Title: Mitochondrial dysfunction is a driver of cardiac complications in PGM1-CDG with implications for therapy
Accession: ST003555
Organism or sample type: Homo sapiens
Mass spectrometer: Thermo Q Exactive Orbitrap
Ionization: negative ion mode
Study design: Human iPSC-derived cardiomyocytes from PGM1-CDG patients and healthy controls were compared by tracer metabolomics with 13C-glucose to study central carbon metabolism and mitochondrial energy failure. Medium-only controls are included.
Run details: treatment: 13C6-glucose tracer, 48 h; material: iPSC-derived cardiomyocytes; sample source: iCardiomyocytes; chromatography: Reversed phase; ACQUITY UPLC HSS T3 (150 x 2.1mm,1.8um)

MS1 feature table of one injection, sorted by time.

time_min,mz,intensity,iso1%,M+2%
9.20,130.944,4.2e6,-,-
9.20,220.073,6.0e5,-,-
9.20,128.074,5.6e5,-,-
9.20,128.050,5.4e5,-,-
9.21,227.960,1.7e7,-,-
9.21,228.960,1.7e6,17,-
9.21,75.009,1.4e6,-,-
9.21,225.966,9.5e5,-,-
9.21,128.020,5.9e5,-,-
9.22,218.067,1.8e6,-,-
9.22,89.026,6.4e5,-,-
9.23,204.048,4.9e6,-,-
9.23,103.040,4.7e6,-,-
9.23,129.032,2.1e6,-,-
9.24,131.045,1.1e6,-,-
9.24,228.964,8.5e5,17,-
9.24,294.075,5.6e5,-,-
9.25,78.959,6.8e6,-,-
9.25,240.049,1.7e6,-,-
9.25,292.068,1.7e6,22,-
9.25,231.926,7.1e5,-,-
9.26,190.011,1.1e7,-,-
9.26,141.017,1.1e7,-,-
9.26,257.078,9.6e6,11,-
9.26,187.001,2.3e6,-,-
9.26,111.020,7.8e5,-,-
9.26,189.008,7.2e5,-,-
9.27,226.012,1.6e7,6,2
9.27,243.059,8.5e6,6,-
9.27,207.975,1.2e6,-,-
9.27,132.049,9.9e5,-,-
9.27,234.925,8.1e5,-,-
9.27,287.051,7.4e5,-,-
9.28,164.012,5.7e6,-,-
9.28,237.924,1.2e6,-,-
9.28,242.055,5.3e5,-,-
9.29,188.022,1.4e6,-,-
9.29,208.973,8.4e5,-,-
9.29,235.924,8.1e5,-,-
9.29,236.925,5.5e5,-,-
9.30,279.059,3.1e6,-,-
9.30,128.041,7.0e5,-,-
9.30,276.996,6.9e5,-,-
9.30,128.040,6.5e5,-,-
9.31,247.994,3.5e6,7,-
9.31,128.039,1.6e6,-,-
9.32,115.921,1.5e7,-,-
9.32,210.038,5.3e6,7,-
9.32,224.023,1.3e6,-,-
9.32,238.033,6.2e5,-,-
9.32,187.991,5.4e5,-,-
9.33,103.040,1.5e7,-,-
9.33,206.077,1.4e6,-,-
9.33,243.976,6.8e5,-,-
9.33,151.990,5.5e5,-,-
9.34,185.994,1.8e6,-,-
9.34,149.993,1.7e6,-,-
9.34,158.939,5.4e5,-,-
9.35,119.035,7.1e6,-,-
9.35,174.037,6.6e6,3,-
9.35,171.028,1.6e6,-,-
9.36,307.079,3.1e6,-,-
9.36,171.006,2.5e6,-,-
9.36,99.009,9.4e5,-,-
9.38,115.921,1.7e7,-,-
9.38,211.993,3.5e6,-,-
9.38,174.016,2.4e6,-,-
9.38,218.064,8.4e5,-,-
9.40,208.983,7.2e5,-,-
9.41,78.959,8.0e6,-,-
9.41,140.012,1.8e6,-,-
9.41,202.032,1.1e6,-,-
9.41,306.069,6.5e5,-,-
9.41,201.017,5.3e5,-,-
9.42,103.040,1.6e7,-,-
9.42,87.009,1.2e7,-,-
9.43,130.957,8.7e5,-,-
9.43,212.910,6.4e5,-,-
9.43,210.931,5.1e5,-,-
9.44,99.009,9.4e5,-,-
9.44,298.142,7.6e5,-,-
9.44,300.048,6.6e5,-,-
9.44,211.929,6.5e5,-,-
9.44,280.168,5.9e5,-,-
9.45,307.079,7.7e6,-,-
9.45,235.973,4.7e6,7,-
9.45,154.928,2.0e6,-,-
9.45,194.095,1.9e6,-,-
9.47,132.030,5.8e5,-,-
9.48,156.925,6.3e5,-,-
9.48,174.947,6.2e5,-,-
9.48,307.079,1.3e7,-,-
9.48,213.908,1.0e6,-,-
9.49,234.976,8.3e6,6,40
9.49,140.986,5.1e5,-,-
9.49,316.978,5.0e5,-,-
9.50,130.944,8.2e6,-,-
9.50,91.031,4.4e6,13,-
9.50,80.917,1.2e6,-,-
9.50,196.092,6.7e5,-,-
